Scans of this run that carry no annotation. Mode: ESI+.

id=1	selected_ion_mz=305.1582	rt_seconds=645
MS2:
209.122, 5
211.112, 22
235.894, 10
244.135, 10
245.878, 8
286.272, 15
305.157, 100

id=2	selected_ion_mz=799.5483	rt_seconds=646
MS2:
229.088, 8
326.204, 4
705.524, 100
706.525, 47
707.528, 13
739.451, 11

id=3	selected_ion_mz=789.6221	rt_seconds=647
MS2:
283.030, 3
299.060, 6
309.278, 4
313.274, 3
439.383, 4
453.376, 5
454.382, 4
685.587, 4
787.580, 6
789.621, 100

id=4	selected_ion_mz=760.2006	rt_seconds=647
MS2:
223.063, 37
225.045, 21
281.052, 18
285.009, 25
299.062, 68
355.071, 100
356.071, 38
357.069, 22
359.029, 18
429.087, 19

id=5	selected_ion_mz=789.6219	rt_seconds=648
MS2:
237.081, 19
238.081, 9
310.279, 10
355.072, 38
357.067, 8
359.025, 14
415.041, 8
430.085, 8
453.372, 12
789.624, 100

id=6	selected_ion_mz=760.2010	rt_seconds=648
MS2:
223.063, 27
225.043, 21
281.052, 18
285.010, 15
299.061, 60
355.071, 100
356.068, 22
357.072, 15
359.029, 29
371.100, 15

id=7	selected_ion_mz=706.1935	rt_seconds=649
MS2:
300.066, 35
301.059, 31
356.071, 25
357.069, 80
563.500, 43
564.507, 37
691.484, 42
703.563, 100
704.565, 47
706.191, 54

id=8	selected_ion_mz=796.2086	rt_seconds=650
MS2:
237.080, 68
239.077, 34
299.061, 39
301.059, 39
355.070, 63
356.071, 59
357.068, 100
358.070, 48
361.026, 53
796.206, 81

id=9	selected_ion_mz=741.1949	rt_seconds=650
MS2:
195.004, 42
299.061, 62
341.021, 26
359.029, 44
415.042, 34
549.492, 31
603.538, 100
604.555, 28
697.475, 48
739.452, 44

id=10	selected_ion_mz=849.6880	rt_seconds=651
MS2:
223.062, 18
225.042, 23
266.175, 62
282.279, 33
310.271, 17
355.069, 52
371.103, 22
429.097, 25
705.508, 18
807.996, 100

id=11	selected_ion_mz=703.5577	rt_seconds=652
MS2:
299.058, 15
355.069, 31
356.076, 14
357.069, 13
359.027, 19
563.506, 58
564.510, 20
589.482, 36
643.524, 25
703.561, 100

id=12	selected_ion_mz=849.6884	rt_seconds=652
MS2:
266.177, 90
267.180, 27
282.278, 42
310.275, 42
341.023, 27
355.069, 100
356.074, 40
429.085, 23
593.448, 29
808.003, 100

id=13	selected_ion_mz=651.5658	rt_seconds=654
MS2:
333.289, 25
351.301, 92
352.289, 60
353.299, 11
369.311, 100
370.309, 18
387.324, 23
397.344, 26
648.460, 19
651.574, 29

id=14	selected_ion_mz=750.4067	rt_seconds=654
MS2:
691.489, 5
709.380, 100
710.381, 50
711.379, 47
712.384, 17

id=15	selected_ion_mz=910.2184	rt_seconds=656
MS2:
299.057, 37
355.064, 73
415.038, 37
416.033, 33
418.029, 30
418.990, 37
475.002, 100
549.019, 51
608.988, 32
739.440, 39

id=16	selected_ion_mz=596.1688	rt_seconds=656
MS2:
239.096, 39
241.096, 26
281.050, 24
285.008, 100
286.007, 45
299.061, 39
355.068, 55
356.069, 42
400.986, 26
415.028, 29

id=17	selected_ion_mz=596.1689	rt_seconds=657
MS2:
239.096, 44
240.097, 29
267.002, 37
285.007, 100
299.061, 98
355.065, 99
356.073, 28
357.069, 29
400.987, 36
418.998, 28

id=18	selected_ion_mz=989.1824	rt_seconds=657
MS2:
541.118, 5
929.223, 100
930.223, 81
931.227, 69
932.229, 41
933.228, 20
934.224, 8

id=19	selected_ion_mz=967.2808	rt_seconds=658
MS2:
223.066, 23
299.063, 41
355.069, 100
356.070, 46
357.072, 25
359.031, 48
371.095, 40
429.085, 64
430.086, 25
431.093, 20

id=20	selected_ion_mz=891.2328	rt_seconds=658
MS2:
239.093, 37
355.071, 39
356.080, 31
359.031, 31
431.082, 22
539.245, 100
540.262, 24
615.252, 44
705.502, 19
889.699, 33

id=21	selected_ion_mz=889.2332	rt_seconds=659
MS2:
355.074, 23
429.090, 22
539.239, 100
591.271, 23
607.259, 25
608.267, 38
609.279, 27
885.556, 30
886.559, 32
886.701, 21

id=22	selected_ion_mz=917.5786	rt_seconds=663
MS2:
521.278, 8
552.273, 15
579.274, 36
580.251, 8
621.272, 9
639.280, 62
640.283, 44
858.567, 13
915.782, 11
917.582, 100

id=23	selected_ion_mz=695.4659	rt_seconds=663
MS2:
523.472, 59
575.505, 100
576.515, 31
585.489, 22
597.483, 37
598.502, 23
692.441, 30
692.504, 31
692.674, 21
693.612, 22

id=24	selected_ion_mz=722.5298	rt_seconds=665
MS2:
453.219, 20
577.516, 13
578.518, 20
579.359, 31
579.521, 8
580.356, 20
585.477, 8
705.503, 100
706.504, 33
707.516, 10

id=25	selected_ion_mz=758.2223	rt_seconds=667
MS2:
239.097, 22
281.053, 42
299.064, 100
300.060, 25
341.018, 33
355.070, 50
359.031, 77
415.038, 40
416.036, 22
429.085, 32

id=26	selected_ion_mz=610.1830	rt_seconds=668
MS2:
221.085, 17
239.094, 37
266.999, 15
285.010, 41
299.062, 33
355.070, 100
356.070, 31
357.069, 18
400.984, 19
418.993, 16

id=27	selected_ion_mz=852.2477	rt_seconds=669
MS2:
299.060, 46
355.068, 100
361.033, 31
429.092, 38
460.947, 39
549.020, 27
551.013, 27
706.502, 27
808.046, 28
832.653, 27

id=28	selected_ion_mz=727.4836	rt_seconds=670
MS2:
195.001, 2
235.100, 3
250.108, 3
262.104, 2
304.153, 2
563.503, 3
695.520, 3
725.464, 4
725.537, 8
727.482, 100

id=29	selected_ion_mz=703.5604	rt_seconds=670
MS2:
453.220, 18
563.508, 8
579.366, 19
580.363, 10
589.476, 19
669.508, 7
686.523, 5
686.559, 6
700.572, 5
703.558, 100

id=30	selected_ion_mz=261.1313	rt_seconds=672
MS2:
176.078, 9
183.091, 19
184.096, 10
215.137, 16
220.166, 20
233.190, 13
243.141, 13
261.133, 100

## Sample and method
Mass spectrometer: maXis
Run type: blank
Method: C18 reversed phase, ESI, maXis Q-TOF
Data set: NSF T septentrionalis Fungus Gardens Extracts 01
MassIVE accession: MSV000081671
